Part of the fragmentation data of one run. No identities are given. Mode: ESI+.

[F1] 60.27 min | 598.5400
MZ & int \\
133.0860 & 4 \\
135.1168 & 7 \\
137.1324 & 10 \\
149.0233 & 23 \\
149.1324 & 5 \\
151.1478 & 7 \\
157.1223 & 28 \\
159.1378 & 5 \\
175.1328 & 61 \\
176.1369 & 5 \\
219.2107 & 5 \\
233.1743 & 23 \\
255.2308 & 5 \\
291.2158 & 4 \\
299.2574 & 6 \\
311.2581 & 10 \\
313.2731 & 62 \\
314.2764 & 9 \\
325.2731 & 34 \\
326.2761 & 9 \\
327.2888 & 100 \\
328.2920 & 17 \\
367.2682 & 4 \\
447.2929 & 5 \\
505.3334 & 5 \\
563.3757 & 4 \\
563.5025 & 35 \\
564.5052 & 16 \\
565.5184 & 55 \\

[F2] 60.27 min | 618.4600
MZ & int \\
133.0859 & 4 \\
135.1169 & 5 \\
149.0233 & 14 \\
157.1222 & 44 \\
159.1380 & 10 \\
173.1170 & 5 \\
175.1329 & 100 \\
176.1364 & 11 \\
199.1693 & 4 \\
227.1999 & 13 \\
229.1404 & 4 \\
233.1744 & 40 \\
251.1848 & 7 \\
291.2156 & 9 \\
309.2258 & 5 \\
367.2680 & 5 \\
389.2505 & 6 \\
447.2912 & 7 \\
505.3326 & 8 \\
563.3800 & 7 \\

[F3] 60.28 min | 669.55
MZ & int \\
149.1325 & 13 \\
151.1481 & 21 \\
157.1223 & 8 \\
163.1480 & 10 \\
165.1637 & 22 \\
175.1329 & 22 \\
177.1638 & 15 \\
179.1794 & 20 \\
191.1794 & 14 \\
205.1950 & 34 \\
206.1985 & 6 \\
233.1742 & 11 \\
259.2417 & 9 \\
261.2574 & 62 \\
262.2610 & 14 \\
359.0290 & 6 \\
363.2888 & 100 \\
364.2921 & 27 \\
365.2988 & 4 \\
501.3474 & 6 \\
557.4111 & 17 \\
558.4131 & 9 \\
651.5351 & 17 \\
652.5369 & 10 \\

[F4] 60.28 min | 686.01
MZ & int \\
149.0232 & 33 \\
149.1324 & 13 \\
151.1481 & 20 \\
157.1222 & 12 \\
163.1481 & 9 \\
165.1637 & 24 \\
175.1328 & 26 \\
177.1637 & 16 \\
179.1792 & 20 \\
191.1794 & 13 \\
205.1949 & 40 \\
206.1980 & 4 \\
233.1748 & 13 \\
259.2417 & 16 \\
261.2573 & 72 \\
262.2610 & 13 \\
359.0282 & 8 \\
361.2740 & 4 \\
363.2888 & 100 \\
364.2921 & 25 \\
557.4119 & 14 \\
558.4133 & 6 \\
651.5345 & 18 \\
652.5366 & 9 \\

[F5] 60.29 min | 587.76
MZ & int \\
123.1169 & 16 \\
137.1326 & 13 \\
149.0233 & 9 \\
157.1222 & 28 \\
159.1381 & 6 \\
173.1326 & 13 \\
175.1329 & 69 \\
176.1363 & 5 \\
227.2004 & 11 \\
228.2040 & 7 \\
233.1745 & 26 \\
299.2580 & 39 \\
300.2614 & 9 \\
313.2732 & 100 \\
314.2763 & 28 \\
327.2882 & 34 \\
328.2926 & 9 \\
413.2656 & 6 \\
447.2936 & 7 \\
551.5037 & 96 \\
552.5076 & 40 \\
553.5118 & 10 \\
563.3749 & 6 \\

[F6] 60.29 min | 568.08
MZ & int \\
149.0233 & 5 \\
157.1222 & 5 \\
175.1328 & 10 \\
227.2003 & 4 \\
299.2577 & 11 \\
312.2893 & 100 \\
313.2968 & 18 \\
330.3362 & 6 \\
550.5554 & 17 \\
551.5686 & 6 \\

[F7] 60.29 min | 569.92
MZ & int \\
149.0233 & 5 \\
175.1329 & 9 \\
227.2003 & 5 \\
297.2424 & 6 \\
299.2575 & 21 \\
312.2892 & 100 \\
313.2966 & 21 \\
325.2732 & 6 \\
330.3362 & 6 \\
550.5563 & 17 \\
551.5698 & 7 \\

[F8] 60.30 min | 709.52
MZ & int \\
149.0233 & 14 \\
157.1223 & 40 \\
158.1256 & 6 \\
159.1380 & 9 \\
173.1174 & 5 \\
175.1329 & 100 \\
176.1361 & 13 \\
184.0731 & 7 \\
199.1694 & 5 \\
215.1635 & 4 \\
227.2004 & 63 \\
228.2037 & 11 \\
233.1744 & 50 \\
234.1775 & 7 \\
251.1854 & 6 \\
291.2157 & 10 \\
309.2262 & 5 \\
367.2682 & 6 \\
460.4019 & 7 \\
472.4011 & 4 \\
707.5799 & 17 \\

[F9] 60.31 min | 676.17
MZ & int \\
149.0233 & 15 \\
157.1222 & 37 \\
159.1376 & 9 \\
173.1172 & 7 \\
175.1329 & 100 \\
176.1360 & 9 \\
197.0807 & 10 \\
227.1998 & 6 \\
233.1746 & 50 \\
234.1776 & 6 \\
251.1846 & 5 \\
284.2933 & 6 \\
291.2155 & 9 \\
309.2252 & 5 \\
349.2584 & 5 \\
367.2675 & 7 \\
389.2499 & 5 \\
447.2940 & 6 \\
505.3365 & 6 \\
563.3743 & 5 \\
621.4168 & 6 \\

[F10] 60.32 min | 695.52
MZ & int \\
149.0234 & 50 \\
150.0267 & 5 \\
157.0859 & 16 \\
157.1222 & 43 \\
159.1378 & 10 \\
167.0343 & 9 \\
171.1380 & 7 \\
173.1171 & 6 \\
175.1329 & 100 \\
176.1362 & 10 \\
205.1950 & 4 \\
227.2003 & 10 \\
233.1744 & 50 \\
234.1779 & 6 \\
251.1850 & 7 \\
268.0998 & 6 \\
291.2155 & 10 \\
309.2268 & 5 \\
349.2582 & 5 \\
363.2886 & 5 \\
367.2677 & 7 \\
389.2505 & 6 \\
413.2654 & 6 \\
425.3108 & 5 \\
447.2911 & 5 \\
505.3329 & 5 \\
563.3745 & 7 \\
583.4257 & 8 \\
584.4289 & 4 \\
621.4214 & 9 \\
679.4557 & 8 \\
693.5412 & 12 \\

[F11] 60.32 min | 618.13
MZ & int \\
149.0233 & 10 \\
157.1223 & 43 \\
159.1168 & 6 \\
159.1379 & 10 \\
175.1329 & 100 \\
176.1364 & 10 \\
227.2007 & 11 \\
233.1747 & 42 \\
234.1768 & 6 \\
251.1861 & 6 \\
291.2151 & 9 \\
309.2265 & 8 \\
389.2503 & 6 \\
447.2906 & 9 \\
563.3759 & 7 \\

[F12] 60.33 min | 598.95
MZ & int \\
135.1170 & 6 \\
137.1325 & 11 \\
149.0234 & 15 \\
149.1324 & 4 \\
151.1481 & 7 \\
157.1223 & 18 \\
165.1637 & 4 \\
175.1329 & 43 \\
233.1747 & 17 \\
299.2567 & 5 \\
311.2574 & 7 \\
313.2734 & 79 \\
314.2767 & 10 \\
325.2732 & 32 \\
326.2766 & 10 \\
327.2889 & 100 \\
328.2922 & 12 \\
505.3358 & 5 \\
563.5025 & 32 \\
564.5060 & 16 \\
565.5186 & 76 \\

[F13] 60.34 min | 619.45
MZ & int \\
133.0861 & 6 \\
149.0232 & 16 \\
157.1223 & 44 \\
159.1378 & 11 \\
173.1177 & 4 \\
175.1329 & 100 \\
176.1360 & 10 \\
227.2000 & 18 \\
233.1743 & 40 \\
291.2157 & 8 \\
309.2266 & 4 \\
383.0864 & 29 \\
389.2502 & 7 \\
439.1492 & 21 \\
447.2912 & 7 \\
505.3351 & 8 \\
509.2289 & 12 \\
563.3734 & 9 \\
565.2876 & 12 \\

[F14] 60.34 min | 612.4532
MZ & int \\
133.0860 & 9 \\
135.1168 & 8 \\
137.1326 & 7 \\
149.0231 & 17 \\
149.1328 & 6 \\
151.1480 & 6 \\
157.1223 & 43 \\
159.1378 & 10 \\
175.1329 & 100 \\
176.1363 & 10 \\
227.2003 & 32 \\
233.1747 & 46 \\
234.1779 & 6 \\
239.0938 & 12 \\
251.1851 & 7 \\
282.2787 & 6 \\
285.0093 & 29 \\
286.0087 & 11 \\
287.0072 & 6 \\
291.2159 & 12 \\
299.0614 & 17 \\
313.2735 & 36 \\
314.2765 & 9 \\
325.2735 & 35 \\
326.2756 & 6 \\
327.2887 & 62 \\
328.2915 & 11 \\
339.2892 & 16 \\
354.3354 & 12 \\
355.0700 & 23 \\
356.0704 & 12 \\
357.0667 & 9 \\
575.5027 & 6 \\
577.5174 & 35 \\
578.5218 & 16 \\
579.5311 & 14 \\

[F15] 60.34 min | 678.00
MZ & int \\
149.0233 & 15 \\
157.1222 & 37 \\
159.1378 & 8 \\
173.1174 & 5 \\
175.1328 & 93 \\
176.1361 & 6 \\
197.0809 & 9 \\
227.1998 & 6 \\
233.1744 & 38 \\
234.1781 & 5 \\
247.2054 & 6 \\
251.1846 & 5 \\
278.2842 & 6 \\
288.2882 & 5 \\
291.2148 & 6 \\
309.2283 & 5 \\
349.2593 & 6 \\
367.2688 & 6 \\
439.2015 & 14 \\
447.2905 & 7 \\
495.2654 & 100 \\
505.3331 & 9 \\
551.3279 & 56 \\
563.3746 & 9 \\
607.3921 & 9 \\
621.4202 & 9 \\

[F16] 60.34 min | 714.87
MZ & int \\
149.0232 & 36 \\
151.1483 & 4 \\
157.1222 & 40 \\
159.1377 & 10 \\
165.1635 & 4 \\
173.1171 & 7 \\
175.1329 & 100 \\
176.1361 & 12 \\
187.0754 & 11 \\
189.0753 & 5 \\
227.2005 & 26 \\
233.1745 & 51 \\
235.2422 & 4 \\
251.1855 & 8 \\
283.2632 & 7 \\
291.2160 & 11 \\
309.2268 & 4 \\
367.2697 & 4 \\
385.2939 & 32 \\
447.2909 & 4 \\
474.4159 & 4 \\
505.3394 & 6 \\
563.3760 & 4 \\
679.4586 & 9 \\

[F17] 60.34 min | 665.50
MZ & int \\
149.0233 & 12 \\
149.1326 & 5 \\
157.1223 & 30 \\
159.1378 & 7 \\
175.1329 & 75 \\
176.1363 & 8 \\
177.1639 & 14 \\
189.1636 & 6 \\
225.0420 & 5 \\
227.2002 & 25 \\
228.2042 & 5 \\
233.1744 & 31 \\
234.1784 & 5 \\
259.2420 & 25 \\
261.2563 & 7 \\
278.2835 & 5 \\
285.0100 & 4 \\
291.2160 & 6 \\
299.0611 & 5 \\
309.2271 & 4 \\
359.0278 & 21 \\
361.2725 & 8 \\
363.2887 & 34 \\
367.2693 & 5 \\
383.1407 & 12 \\
439.2031 & 41 \\
440.2061 & 15 \\
447.2911 & 6 \\
495.2656 & 100 \\
496.2688 & 45 \\
497.2718 & 11 \\
505.3314 & 5 \\
551.3306 & 17 \\
552.3338 & 11 \\
563.3751 & 4 \\
649.5170 & 7 \\

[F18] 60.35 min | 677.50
MZ & int \\
149.0234 & 17 \\
157.1223 & 40 \\
158.1257 & 4 \\
159.1377 & 9 \\
173.1171 & 7 \\
173.1327 & 5 \\
175.1329 & 100 \\
176.1363 & 11 \\
197.0813 & 8 \\
215.1638 & 4 \\
227.2004 & 5 \\
233.1745 & 47 \\
234.1776 & 8 \\
247.2046 & 4 \\
251.1849 & 6 \\
278.2832 & 5 \\
291.2126 & 9 \\
309.2267 & 5 \\
349.2569 & 6 \\
367.2672 & 8 \\
447.2912 & 5 \\
505.3365 & 6 \\
563.3768 & 4 \\
621.4176 & 6 \\

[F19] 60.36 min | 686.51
MZ & int \\
149.0233 & 30 \\
149.1325 & 11 \\
151.1481 & 20 \\
157.1223 & 9 \\
163.1481 & 10 \\
165.1637 & 25 \\
175.1329 & 22 \\
177.1637 & 13 \\
179.1794 & 19 \\
191.1794 & 13 \\
205.1950 & 37 \\
206.1982 & 6 \\
233.1748 & 10 \\
259.2420 & 13 \\
261.2574 & 77 \\
262.2608 & 19 \\
359.0280 & 6 \\
363.2888 & 100 \\
364.2922 & 28 \\
365.2980 & 5 \\
557.4116 & 16 \\
558.4134 & 7 \\
651.5338 & 20 \\
652.5369 & 11 \\

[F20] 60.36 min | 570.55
MZ & int \\
149.0234 & 5 \\
157.1223 & 5 \\
175.1328 & 8 \\
299.2577 & 29 \\
300.2609 & 6 \\
312.2893 & 100 \\
313.2964 & 25 \\
325.2731 & 4 \\
330.3361 & 6 \\
550.5555 & 15 \\
551.5692 & 7 \\

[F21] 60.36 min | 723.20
MZ & int \\
157.1223 & 42 \\
158.1257 & 4 \\
159.1380 & 9 \\
171.1381 & 5 \\
173.1174 & 7 \\
175.1329 & 100 \\
176.1362 & 13 \\
184.0733 & 28 \\
199.1691 & 8 \\
215.1635 & 5 \\
227.2006 & 13 \\
233.1746 & 46 \\
234.1777 & 8 \\
251.1847 & 5 \\
255.2323 & 6 \\
291.2142 & 10 \\
309.2265 & 8 \\
367.2692 & 6 \\
413.2670 & 6 \\
425.3115 & 5 \\
447.2919 & 4 \\
474.4181 & 10 \\
486.4149 & 29 \\
495.2664 & 16 \\
496.2679 & 6 \\
505.3359 & 7 \\
551.3278 & 8 \\
563.3740 & 4 \\
621.4181 & 6 \\
679.4625 & 5 \\

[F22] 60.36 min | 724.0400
MZ & int \\
157.1223 & 45 \\
159.1380 & 10 \\
171.1374 & 6 \\
173.1175 & 9 \\
175.1329 & 100 \\
176.1364 & 12 \\
184.0734 & 12 \\
199.1691 & 10 \\
215.1636 & 5 \\
227.2002 & 14 \\
233.1744 & 44 \\
234.1779 & 6 \\
251.1847 & 6 \\
291.2140 & 11 \\
299.0607 & 5 \\
309.2260 & 6 \\
367.2672 & 7 \\
389.2496 & 9 \\
413.2668 & 6 \\
439.2024 & 4 \\
447.2928 & 13 \\
474.4170 & 18 \\
486.4156 & 34 \\
487.4181 & 10 \\
495.2654 & 19 \\
496.2693 & 6 \\
505.3344 & 15 \\
551.3266 & 8 \\
563.3757 & 11 \\
621.4196 & 11 \\
679.4609 & 13 \\

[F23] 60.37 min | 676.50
MZ & int \\
149.0231 & 18 \\
157.1223 & 40 \\
159.1375 & 5 \\
175.1328 & 100 \\
176.1360 & 9 \\
233.1745 & 42 \\
291.2170 & 10 \\
505.3351 & 6 \\
563.3755 & 7 \\
621.4163 & 9 \\

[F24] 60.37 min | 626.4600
MZ & int \\
149.0233 & 100 \\
150.0267 & 10 \\
157.1223 & 37 \\
159.1379 & 8 \\
167.0340 & 15 \\
175.1329 & 70 \\
176.1362 & 8 \\
201.1639 & 4 \\
227.2003 & 66 \\
233.1745 & 32 \\
251.1852 & 7 \\
267.2096 & 7 \\
291.2160 & 4 \\
309.2267 & 7 \\
313.2723 & 12 \\
327.2883 & 9 \\
339.2896 & 8 \\
505.3348 & 4 \\
621.4205 & 7 \\

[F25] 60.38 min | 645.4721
MZ & int \\
135.1168 & 7 \\
145.1012 & 7 \\
149.0231 & 18 \\
157.1015 & 5 \\
157.1223 & 39 \\
159.1168 & 7 \\
159.1377 & 9 \\
173.1180 & 5 \\
173.1325 & 10 \\
175.1328 & 100 \\
176.1358 & 7 \\
185.1321 & 5 \\
187.1474 & 6 \\
199.1477 & 5 \\
201.1630 & 13 \\
227.2002 & 17 \\
233.1746 & 33 \\
267.2100 & 9 \\
285.2207 & 6 \\
291.2159 & 7 \\
309.2262 & 5 \\
313.2737 & 38 \\
314.2764 & 10 \\
367.2670 & 6 \\
389.2480 & 5 \\
447.2906 & 6 \\
505.3340 & 6 \\
563.3741 & 7 \\
621.4155 & 8 \\

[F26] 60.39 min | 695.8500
MZ & int \\
149.0233 & 49 \\
150.0269 & 4 \\
157.0861 & 17 \\
157.1223 & 42 \\
159.1378 & 8 \\
167.0340 & 6 \\
171.1380 & 8 \\
173.1172 & 7 \\
175.1329 & 100 \\
176.1364 & 8 \\
215.1642 & 4 \\
227.2000 & 9 \\
233.1747 & 47 \\
234.1770 & 5 \\
251.1842 & 6 \\
268.0990 & 5 \\
291.2163 & 10 \\
309.2264 & 6 \\
363.2881 & 8 \\
367.2686 & 6 \\
389.2484 & 7 \\
413.2662 & 8 \\
425.3108 & 5 \\
447.2906 & 10 \\
505.3317 & 8 \\
563.3733 & 8 \\
583.4280 & 8 \\
584.4303 & 4 \\
621.4160 & 10 \\
679.4603 & 7 \\
693.5448 & 10 \\

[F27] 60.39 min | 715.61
MZ & int \\
149.0233 & 43 \\
149.1325 & 5 \\
151.1479 & 5 \\
153.0546 & 7 \\
157.1223 & 41 \\
159.1378 & 10 \\
171.0654 & 6 \\
173.1173 & 6 \\
175.1329 & 100 \\
176.1363 & 10 \\
187.0755 & 14 \\
227.2003 & 38 \\
233.1745 & 47 \\
234.1777 & 6 \\
251.1849 & 6 \\
255.2318 & 5 \\
283.2630 & 13 \\
291.2161 & 11 \\
309.2271 & 8 \\
311.2941 & 6 \\
349.2585 & 4 \\
363.2893 & 4 \\
367.2684 & 8 \\
385.2943 & 24 \\
386.2976 & 6 \\
389.2505 & 8 \\
423.1724 & 5 \\
425.3098 & 5 \\
447.2926 & 12 \\
479.2342 & 10 \\
505.3352 & 12 \\
549.3127 & 12 \\
563.3755 & 12 \\
605.3750 & 47 \\
621.4191 & 10 \\
679.4595 & 11 \\

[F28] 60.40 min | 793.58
MZ & int \\
167.0338 & 9 \\
175.1329 & 60 \\
176.1362 & 6 \\
184.0733 & 100 \\
185.0769 & 10 \\
197.0808 & 5 \\
227.1998 & 5 \\
233.1745 & 26 \\
234.1780 & 4 \\
291.2157 & 6 \\
301.1406 & 12 \\
307.2634 & 5 \\
367.2679 & 4 \\
403.4047 & 10 \\
411.3619 & 7 \\
413.2660 & 50 \\
621.4156 & 4 \\
679.4578 & 4 \\
737.4976 & 5 \\
762.4265 & 6 \\

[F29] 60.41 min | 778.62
MZ & int \\
167.0340 & 51 \\
168.0371 & 5 \\
175.1329 & 31 \\
184.0733 & 100 \\
185.0769 & 12 \\
227.2004 & 21 \\
233.1746 & 17 \\
241.1792 & 10 \\
255.2321 & 10 \\
259.1898 & 8 \\
285.0094 & 5 \\
291.2150 & 5 \\
299.0613 & 5 \\
355.0699 & 4 \\
447.2888 & 5 \\
505.3352 & 4 \\
737.4942 & 4 \\

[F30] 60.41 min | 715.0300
MZ & int \\
149.0234 & 33 \\
157.1222 & 37 \\
159.1380 & 5 \\
171.0653 & 4 \\
173.1175 & 4 \\
175.1328 & 100 \\
176.1361 & 10 \\
187.0756 & 16 \\
227.2003 & 31 \\
233.1746 & 49 \\
234.1773 & 5 \\
283.2630 & 14 \\
291.2159 & 12 \\
309.2275 & 4 \\
311.2943 & 4 \\
367.2677 & 5 \\
385.2932 & 23 \\
386.2942 & 4 \\
447.2930 & 6 \\
505.3343 & 5 \\
549.3095 & 4 \\
605.3736 & 14 \\
621.4177 & 5 \\

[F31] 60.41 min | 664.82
MZ & int \\
149.0233 & 6 \\
157.1223 & 24 \\
159.1378 & 5 \\
175.1328 & 51 \\
176.1362 & 5 \\
227.2004 & 16 \\
233.1743 & 24 \\
278.2827 & 5 \\
291.2161 & 5 \\
359.0284 & 12 \\
383.1396 & 7 \\
439.2026 & 36 \\
440.2059 & 14 \\
495.2655 & 100 \\
496.2697 & 39 \\
497.2715 & 7 \\
551.3315 & 17 \\
552.3361 & 8 \\

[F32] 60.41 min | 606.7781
MZ & int \\
133.0861 & 14 \\
149.0233 & 14 \\
157.1223 & 43 \\
159.1379 & 10 \\
173.1175 & 6 \\
175.1329 & 100 \\
176.1360 & 8 \\
217.1041 & 6 \\
227.2006 & 7 \\
233.1743 & 36 \\
251.1850 & 6 \\
265.9620 & 5 \\
291.2164 & 12 \\
294.2784 & 13 \\
309.2275 & 6 \\
325.2752 & 6 \\
367.2678 & 6 \\
447.2907 & 7 \\

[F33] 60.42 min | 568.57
MZ & int \\
149.0233 & 5 \\
157.1223 & 4 \\
175.1328 & 8 \\
227.2001 & 4 \\
299.2576 & 20 \\
312.2893 & 100 \\
313.2953 & 21 \\
330.3362 & 6 \\
550.5563 & 17 \\
551.5698 & 7 \\

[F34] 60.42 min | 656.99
MZ & int \\
149.0237 & 12 \\
157.1222 & 47 \\
159.1379 & 9 \\
175.1329 & 100 \\
176.1365 & 10 \\
227.2003 & 20 \\
233.1746 & 42 \\
234.1781 & 6 \\
291.2166 & 12 \\
309.2267 & 7 \\
355.3204 & 6 \\
367.2690 & 8 \\
425.3103 & 6 \\
447.2924 & 6 \\
505.3333 & 7 \\
563.3728 & 6 \\
621.4168 & 8 \\

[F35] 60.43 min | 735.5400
MZ & int \\
157.1222 & 23 \\
159.1380 & 6 \\
167.0341 & 5 \\
174.9921 & 10 \\
175.1329 & 57 \\
176.1365 & 6 \\
184.0733 & 100 \\
185.0772 & 8 \\
227.2005 & 32 \\
233.1745 & 25 \\
234.1781 & 4 \\
250.9995 & 4 \\
255.2318 & 12 \\
283.2624 & 5 \\
291.2160 & 4 \\
505.3319 & 5 \\
563.3745 & 5 \\
605.3743 & 20 \\
606.3770 & 12 \\
621.4166 & 4 \\
679.4612 & 5 \\

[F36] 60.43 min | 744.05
MZ & int \\
157.1223 & 41 \\
159.1377 & 6 \\
168.0786 & 13 \\
175.1329 & 100 \\
176.1362 & 11 \\
184.0733 & 84 \\
225.0424 & 7 \\
227.1999 & 7 \\
233.1745 & 38 \\
285.0094 & 8 \\
291.2165 & 8 \\
299.0613 & 20 \\
300.0616 & 7 \\
301.1393 & 6 \\
309.2270 & 7 \\
359.0266 & 10 \\
413.2646 & 20 \\
414.2673 & 8 \\
447.2895 & 6 \\
505.3303 & 7 \\
563.3752 & 8 \\
621.4174 & 8 \\
737.5034 & 7 \\

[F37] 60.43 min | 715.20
MZ & int \\
149.0233 & 40 \\
157.1222 & 35 \\
159.1379 & 10 \\
167.0336 & 6 \\
173.1178 & 5 \\
175.1329 & 100 \\
176.1362 & 12 \\
187.0754 & 8 \\
227.2000 & 27 \\
233.1747 & 49 \\
234.1773 & 6 \\
283.2622 & 9 \\
291.2158 & 11 \\
309.2258 & 6 \\
367.2682 & 8 \\
385.2940 & 10 \\
447.2934 & 5 \\
479.2306 & 6 \\
505.3359 & 6 \\
549.3126 & 5 \\
605.3762 & 18 \\

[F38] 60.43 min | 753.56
MZ & int \\
157.1223 & 36 \\
158.1255 & 5 \\
159.1379 & 9 \\
173.1175 & 8 \\
175.1329 & 100 \\
176.1361 & 11 \\
184.0732 & 4 \\
212.1024 & 4 \\
215.1635 & 6 \\
227.2003 & 57 \\
228.2034 & 10 \\
233.1744 & 49 \\
234.1784 & 8 \\
251.1850 & 8 \\
291.2166 & 11 \\
299.0612 & 6 \\
309.2268 & 6 \\
349.2577 & 4 \\
367.2678 & 7 \\
389.2503 & 9 \\
425.3098 & 4 \\
447.2931 & 14 \\
505.3376 & 11 \\
563.3740 & 13 \\
621.4180 & 12 \\
679.4627 & 12 \\
737.5003 & 10 \\

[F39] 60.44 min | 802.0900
MZ & int \\
167.0338 & 19 \\
168.0371 & 5 \\
175.1327 & 5 \\
184.0732 & 5 \\
301.1407 & 25 \\
413.2657 & 100 \\
414.2688 & 10 \\

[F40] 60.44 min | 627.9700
MZ & int \\
175.1329 & 100 \\
176.1363 & 6 \\
177.0546 & 11 \\
227.2004 & 70 \\
228.2042 & 11 \\
233.1747 & 47 \\
234.1775 & 7 \\
251.1848 & 10 \\
283.2631 & 6 \\
291.2168 & 12 \\
313.2735 & 6 \\
327.2886 & 7 \\
355.0684 & 9 \\
367.2688 & 6 \\
505.3314 & 7 \\
563.3755 & 7 \\
591.5323 & 10 \\
621.4163 & 6 \\

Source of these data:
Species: Theonella swinhoei
Mass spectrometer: Q Exactive
Strain: yellow chemotype
Material: whole sponge
Dataset: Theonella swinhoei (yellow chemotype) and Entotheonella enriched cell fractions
